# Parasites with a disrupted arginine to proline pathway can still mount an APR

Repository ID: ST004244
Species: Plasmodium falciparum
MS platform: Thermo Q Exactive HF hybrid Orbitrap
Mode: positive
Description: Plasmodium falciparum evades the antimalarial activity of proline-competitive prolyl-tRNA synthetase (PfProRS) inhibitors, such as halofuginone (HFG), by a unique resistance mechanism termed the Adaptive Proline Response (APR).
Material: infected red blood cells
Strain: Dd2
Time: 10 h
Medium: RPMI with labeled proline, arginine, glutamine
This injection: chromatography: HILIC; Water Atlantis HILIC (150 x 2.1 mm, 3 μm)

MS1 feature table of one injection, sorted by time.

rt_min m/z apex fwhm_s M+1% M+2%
2.99 630.191 1.1e6 8 36 -
2.99 199.189 6.3e5 2 7 -
2.99 100.075 3.5e6 2 - -
2.99 265.003 6.9e5 12 5 -
2.99 683.194 6.1e5 9 43 32
2.99 193.143 6.1e5 4 - -
2.99 338.049 5.3e5 17 - -
2.99 153.077 3.9e5 4 - -
3.00 158.027 1.3e6 9 - -
3.02 165.112 5.6e5 3 - -
3.02 100.075 3.2e6 1 - -
3.03 165.112 6.8e5 1 - -
3.04 267.097 1.3e6 13 - -
3.04 195.088 1.1e6 4 - -
3.04 120.045 6.2e5 12 10 -
3.04 74.060 5.5e5 11 - -
3.04 118.065 5.4e5 2 - -
3.04 187.225 4.6e5 2 - -
3.05 102.128 9.7e5 3 - -
3.06 216.085 6.3e5 3 - -
3.06 199.189 5.1e5 1 - -
3.07 195.088 1.1e6 3 - -
3.07 216.085 5.6e5 2 - -
3.07 118.065 5.2e5 2 - -
3.08 100.076 2.9e6 1 - -
3.11 195.088 9.7e5 11 - -
3.11 196.169 3.3e6 4 - -
3.11 165.112 8.0e5 5 9 -
3.11 674.133 6.1e5 5 42 31
3.12 100.075 3.3e6 3 6 -
3.12 216.085 7.7e5 5 - -
3.12 118.065 5.6e5 3 - -
3.13 74.096 4.1e5 2 - -
3.14 100.075 3.3e6 2 - -
3.14 141.000 5.3e5 20 - -
3.15 102.128 6.0e5 1 - -
3.16 196.169 3.0e6 2 - -
3.16 74.463 3.6e5 4 - -
3.17 102.128 4.8e5 3 - -
3.17 74.463 4.2e5 4 - -
3.18 125.090 1.3e6 1 - -
3.19 74.352 6.7e5 1 - -
3.20 158.027 1.3e6 4 - -
3.20 125.090 1.3e6 2 - -
3.21 196.169 2.8e6 4 - -
3.23 667.184 2.9e6 22 35 -
3.23 74.352 1.4e6 4 - -
3.23 154.042 6.8e5 12 - -
3.23 154.044 4.5e5 13 10 -
3.23 167.293 3.9e5 22 23 -
3.24 650.156 7.6e5 16 30 -
3.24 632.170 7.0e5 25 37 -
3.24 657.202 7.0e5 15 40 -
3.24 74.574 4.2e5 20 - -
3.25 653.141 9.3e5 16 - -
3.25 102.128 5.1e5 4 - -
3.27 673.182 1.2e6 21 - -
3.28 158.027 1.3e6 3 - -
3.28 141.000 5.0e5 15 - -
3.28 216.085 6.8e5 7 - -
3.29 74.352 5.2e5 1 - -
3.30 118.065 5.8e5 4 - -
3.30 74.352 1.3e6 2 - -
3.30 74.463 5.0e5 1 - -
3.31 186.221 3.2e6 4 - -
3.31 158.027 1.2e6 2 - -
3.32 186.221 3.1e6 1 - -
3.32 125.090 1.3e6 1 - -
3.32 195.088 7.0e5 2 - -
3.33 74.352 1.1e6 3 - -
3.33 102.128 5.9e5 4 - -
3.33 669.152 4.0e5 15 - -
3.35 158.027 1.4e6 2 - -
3.35 186.221 3.6e6 2 - -
3.36 667.139 8.1e5 22 - -
3.36 74.352 1.0e6 7 - -
3.36 195.087 7.1e5 2 - -
3.36 216.085 6.5e5 3 - -
3.37 125.090 1.5e6 1 - -
3.38 196.169 3.1e6 6 - -
3.39 158.027 1.4e6 3 - -
3.39 216.085 8.0e5 1 - -
3.39 118.065 5.6e5 8 - -
3.40 195.088 8.1e5 1 - -
3.40 102.128 6.1e5 2 - -
3.41 102.128 6.8e5 1 - -
3.41 144.982 4.4e5 1 - -
3.42 195.088 8.1e5 3 - -
3.42 196.169 3.2e6 3 - -
3.42 100.075 3.1e6 14 - -
3.43 74.352 9.3e5 8 - -
3.43 102.128 6.3e5 2 12 -
3.43 74.352 6.0e5 1 - -
3.44 125.090 1.6e6 4 3 -
3.44 74.096 4.2e5 1 - -
3.44 697.209 1.1e6 13 39 29
3.44 666.132 6.4e5 19 - -
3.44 674.133 5.9e5 16 - -
3.45 187.225 6.5e5 2 - -
3.46 158.027 1.1e6 2 - -
3.46 216.085 7.1e5 9 - -
3.47 102.128 7.4e5 4 - -
3.47 118.065 4.9e5 1 - -
3.47 114.091 3.8e5 2 - -
3.47 195.088 1.0e6 4 - -
3.47 153.077 3.9e5 46 - -
3.47 703.139 3.8e5 9 38 55
3.49 118.065 5.3e5 2 - -
3.49 199.188 6.0e5 4 - -
3.50 114.091 2.2e6 2 - -
3.52 100.075 3.1e6 2 - -
3.53 158.027 1.3e6 3 - -
3.53 125.090 9.0e5 2 - -
3.53 118.065 5.2e5 2 - -
3.54 196.169 3.3e6 4 - -
3.54 355.062 1.1e6 14 - -
3.54 102.128 7.0e5 5 - -
3.55 118.065 5.6e5 3 - -
3.56 100.075 3.1e6 4 - -
3.56 195.088 9.6e5 5 - -
3.57 196.169 3.2e6 2 - -
3.58 158.027 1.2e6 2 - -
3.58 102.128 7.4e5 6 - -
3.59 158.027 1.3e6 1 - -
3.61 199.189 5.2e5 1 - -
3.62 196.169 3.2e6 2 - -
3.63 74.096 3.6e5 1 - -
3.65 187.225 8.7e5 3 - -
3.65 118.065 6.3e5 11 - -
3.65 100.075 3.3e6 2 - -
3.65 74.096 4.6e5 4 7 -
3.66 196.169 3.3e6 2 - -
3.66 227.175 6.2e5 10 16 -
3.67 102.128 6.2e5 2 - -
3.68 158.027 1.3e6 5 - -
3.68 216.085 7.9e5 18 - -
3.69 100.075 2.7e6 1 - -
3.69 102.128 7.0e5 3 - -
3.69 74.096 4.1e5 2 - -
3.70 195.088 8.6e5 3 - -
3.70 199.188 6.8e5 5 - -
3.71 199.189 5.8e5 1 - -
3.72 195.088 9.0e5 1 - -
3.73 144.982 6.9e5 1 - -
3.73 74.096 5.9e5 4 - -
3.73 172.956 3.7e5 6 - -
3.75 195.088 8.6e5 2 - -
3.76 187.225 1.1e6 4 - -
3.77 673.695 6.1e5 27 - -
3.78 196.169 3.0e6 3 - -
3.78 668.147 6.6e5 11 36 -
3.78 674.196 5.5e5 14 62 -
3.79 118.065 5.9e5 2 - -
3.79 250.987 1.6e6 19 3 -
3.79 632.170 1.1e6 12 37 8
3.79 195.088 8.9e5 4 - -
3.79 685.173 8.0e5 12 39 -
3.81 196.169 3.2e6 2 - -
3.82 158.027 1.2e6 14 - -
3.82 118.065 5.7e5 4 - -
3.82 100.076 3.1e6 3 - -
3.83 196.170 3.0e6 1 - -
3.85 187.225 1.1e6 2 - -
3.86 123.055 2.6e6 2 - -
3.87 125.091 1.3e6 1 - -
3.88 100.075 3.0e6 3 - -
3.89 195.088 8.0e5 3 - -
3.89 196.169 2.9e6 3 - -
3.89 177.043 3.9e5 17 - -
3.89 118.065 5.9e5 2 - -
3.90 216.085 6.7e5 4 - -
3.91 118.065 5.1e5 1 - -
3.92 196.170 3.1e6 2 - -
3.92 250.987 1.6e6 6 - -
3.92 692.227 1.1e6 10 41 -
3.92 745.231 7.0e5 10 - -
3.92 115.095 4.0e5 2 - -
3.94 216.085 6.4e5 5 - -
3.94 100.076 3.1e6 2 - -
3.94 118.065 5.3e5 4 - -
3.95 195.088 7.9e5 3 - -
3.96 196.170 2.9e6 5 - -
3.98 195.088 7.3e5 3 - -
3.98 74.096 4.4e5 4 - -
3.99 100.076 2.8e6 3 - -
3.99 114.091 3.2e6 5 - -
3.99 118.065 5.2e5 3 - -
4.00 187.225 1.6e6 2 - -
4.01 141.000 4.8e5 11 - -
4.04 199.189 4.7e5 2 - -
4.04 123.055 3.3e6 3 - -
4.04 100.076 2.8e6 1 - -
4.07 265.003 6.9e5 68 - -
4.07 195.088 6.8e5 11 - -
4.07 100.076 2.7e6 2 - -
4.07 118.065 5.5e5 8 - -
4.07 158.027 1.3e6 5 - -
4.07 141.000 4.8e5 4 - -
4.08 196.170 2.9e6 7 - -
4.08 187.225 1.9e6 1 - -
4.08 250.987 1.4e6 1 - -
4.08 89.060 4.2e5 7 6 -
4.08 168.123 3.9e5 3 9 -
4.09 100.076 2.9e6 2 - -
4.10 100.076 2.9e6 2 - -
4.10 151.096 3.1e6 12 - -
4.11 250.987 1.4e6 24 - -
4.11 177.043 4.5e5 6 - -
4.12 179.040 4.7e5 23 - -
4.13 194.067 4.3e5 13 - -
4.13 168.123 4.0e5 4 - -
4.14 100.076 2.9e6 4 - -
4.14 196.170 2.7e6 1 - -
4.15 187.225 1.9e6 1 - -
4.15 158.027 1.2e6 2 - -
4.16 279.093 1.1e6 53 - -
4.17 196.170 2.9e6 2 - -
4.18 118.065 5.9e5 1 - -
4.19 141.000 4.8e5 10 - -
4.19 196.169 2.9e6 2 - -
4.20 118.065 5.5e5 1 - -
4.21 114.091 1.0e6 2 - -
4.21 664.197 4.9e5 5 43 8
4.21 195.088 6.1e5 3 - -
4.21 685.173 4.0e5 7 41 34
4.22 130.159 4.6e5 2 - -
4.23 118.065 5.4e5 1 - -
4.24 100.076 2.8e6 3 - -
4.24 196.169 2.7e6 4 - -
4.27 618.154 3.0e6 7 38 7
4.27 654.131 2.1e6 7 36 28
4.27 671.158 1.2e6 7 37 30
4.27 130.159 6.6e5 4 - -
4.27 118.065 5.6e5 1 - -
4.27 718.166 5.0e5 5 - -
4.27 139.050 3.8e5 9 - -
4.28 158.027 1.1e6 2 - -
4.28 177.043 5.8e5 8 - -
4.28 719.159 3.7e5 5 41 -
4.28 664.160 2.3e6 6 37 8
4.28 700.136 8.2e5 5 36 -
4.28 717.163 1.3e6 5 - -
4.30 158.027 1.5e6 1 - -
4.30 216.085 7.6e5 17 - -
4.30 118.065 6.2e5 2 - -
4.30 141.000 5.1e5 1 - -
4.30 108.081 3.9e5 7 - -
4.30 144.081 3.7e5 7 - -
4.31 100.075 2.9e6 4 - -
4.31 196.169 2.9e6 2 - -
4.31 158.027 1.5e6 3 - -
4.31 130.159 7.8e5 1 - -
4.32 196.169 2.8e6 2 - -
4.33 100.076 2.8e6 2 - -
4.33 141.000 6.0e5 2 - -
4.34 177.043 5.9e5 2 - -
4.34 130.159 8.8e5 2 - -
4.34 114.091 7.2e5 11 - -
4.34 179.040 5.7e5 31 - -
4.35 118.065 6.9e5 4 - -
4.35 141.000 6.4e5 2 - -
4.36 196.170 2.6e6 2 - -
4.38 195.088 4.6e5 15 - -
4.38 187.225 3.2e6 2 - -
4.39 703.184 2.7e6 4 42 30
4.39 177.043 5.7e5 3 - -
4.39 141.000 6.4e5 2 - -
4.39 686.157 6.2e5 4 32 34
4.39 684.142 3.9e5 6 - -
4.41 158.027 2.3e6 4 - -
4.41 216.085 1.1e6 7 - -
4.41 648.165 5.9e5 6 40 -
4.42 217.104 7.1e5 11 - -
4.43 136.062 4.7e5 9 6 -
4.43 196.170 2.7e6 3 - -
4.43 314.091 2.2e6 8 - -
4.46 158.027 2.3e6 2 - -
4.46 216.085 1.3e6 4 - -
4.46 125.091 1.1e6 1 - -
4.47 100.075 2.8e6 3 - -
4.47 130.159 1.6e6 8 - -
4.47 141.000 9.2e5 2 - -
4.48 158.027 2.7e6 2 - -
4.49 100.076 2.9e6 1 - -
4.49 196.169 2.9e6 3 - -
4.49 125.090 1.2e6 3 - -
4.49 118.065 9.8e5 7 - -
4.49 199.188 5.9e5 38 - -
4.49 141.000 7.4e5 2 - -
4.49 177.043 5.3e5 6 - -
4.50 100.076 3.0e6 4 - -
4.51 100.076 2.7e6 1 - -
4.51 114.091 4.6e5 9 - -
4.52 118.065 9.4e5 2 - -
4.52 202.216 6.2e5 17 - -
4.53 177.043 5.2e5 8 - -
4.53 130.159 1.9e6 4 - -
4.54 118.065 9.5e5 1 - -
4.55 216.085 1.3e6 4 - -
4.55 141.000 8.9e5 5 - -
4.55 158.027 2.7e6 3 - -
4.57 125.091 9.1e5 1 - -
4.57 100.076 2.8e6 4 - -
4.58 202.216 7.3e5 3 - -
4.60 130.159 2.4e6 4 9 -
4.60 118.065 1.0e6 2 - -
4.60 195.088 5.0e5 14 - -
4.61 158.027 2.5e6 1 - -
4.62 100.076 2.7e6 1 - -
4.62 118.065 9.9e5 1 - -
4.63 110.020 5.0e5 2 - -
4.64 100.075 2.8e6 8 - -
4.64 158.027 2.4e6 2 - -
4.64 203.931 4.4e5 7 - -
4.65 196.170 2.7e6 4 - -
4.65 130.159 3.1e6 2 - -
4.65 428.282 3.8e5 6 - -
4.66 202.216 8.9e5 4 - -
4.66 186.217 4.0e5 5 - -
4.66 141.000 8.8e5 2 - -
4.67 196.169 2.7e6 1 - -
4.68 118.065 1.1e6 1 - -
4.68 550.628 5.1e5 3 36 8
4.68 172.956 4.6e5 5 - -
4.68 130.159 3.0e6 2 - -
4.68 100.075 2.8e6 1 - -
4.68 158.027 2.7e6 3 8 -
4.68 216.085 1.4e6 8 - -
4.68 141.000 9.7e5 3 - -
4.68 186.216 4.8e5 4 - -
4.69 196.169 2.8e6 2 - -
4.69 118.065 1.1e6 2 - -
4.69 202.216 1.0e6 3 - -
4.70 186.217 5.0e5 3 - -
4.72 289.292 2.2e6 8 - -
4.73 118.065 1.1e6 3 - -
4.73 139.050 6.2e5 7 - -
4.74 196.169 2.7e6 3 - -
4.74 602.522 5.3e5 3 - -
4.74 599.503 5.3e5 4 54 -
4.75 110.020 1.0e6 6 - -
4.75 172.956 5.8e5 5 - -
4.75 158.027 2.8e6 4 - -
4.75 202.216 1.3e6 5 - -
4.75 601.518 1.2e6 3 - -
4.76 603.534 1.9e6 5 44 7
4.76 141.000 1.0e6 3 - -
4.76 150.055 4.8e5 5 10 -
4.77 100.075 2.8e6 8 - -
4.78 98.512 1.4e6 6 - -
4.78 110.020 9.0e5 2 - -
4.78 158.027 3.1e6 3 - -
4.79 196.169 2.5e6 6 - -
4.79 575.502 7.5e5 5 40 -
4.79 326.377 4.7e5 2 23 -
4.80 313.273 6.3e5 8 - -
4.80 118.065 1.1e6 5 - -
4.81 577.518 1.0e6 5 49 10
4.81 298.346 6.0e5 3 26 -
4.81 400.251 5.2e5 4 26 -
4.81 316.284 4.3e5 16 - -
4.81 358.331 5.7e5 13 - -
4.82 98.512 1.8e6 7 - -
4.82 83.081 1.6e6 1 - -
4.82 110.020 1.3e6 2 - -
4.82 393.310 5.3e5 3 31 -
4.82 83.332 4.7e5 3 - -
4.83 83.081 1.9e6 2 - -
4.83 91.053 7.1e5 2 - -
4.83 91.053 1.9e6 4 - -
4.83 83.082 2.2e6 2 - -
4.83 333.328 1.8e6 3 15 -
4.83 83.333 5.3e5 2 - -
4.83 333.322 5.0e5 2 - -
4.83 256.299 3.7e5 5 - -
4.84 270.315 4.5e5 3 - -
4.85 76.073 3.2e6 1 - -
4.85 83.081 1.0e6 1 - -
4.85 365.279 5.7e5 3 - -
4.85 134.096 5.7e5 3 - -
4.86 158.027 2.8e6 4 - -
4.86 305.298 2.7e6 2 12 -
4.86 216.085 1.5e6 27 15 -
4.86 380.270 9.6e5 4 31 -
4.86 76.325 9.3e5 2 - -
4.86 330.314 8.7e5 3 29 -
4.86 305.292 8.5e5 2 - -
4.86 212.237 5.4e5 3 - -
4.86 186.216 9.5e5 2 - -
4.86 76.324 8.6e5 3 - -
4.86 305.311 5.0e5 2 - -
4.87 198.185 3.6e6 2 - -
4.87 134.096 4.6e5 1 - -
4.88 196.169 2.7e6 2 - -
4.88 258.279 1.2e6 2 - -
4.88 497.059 7.3e5 32 - -
4.88 202.216 2.4e6 7 15 -
4.88 276.268 1.1e6 2 19 -
4.89 330.299 2.1e6 4 19 -
4.89 228.268 2.1e6 4 16 -
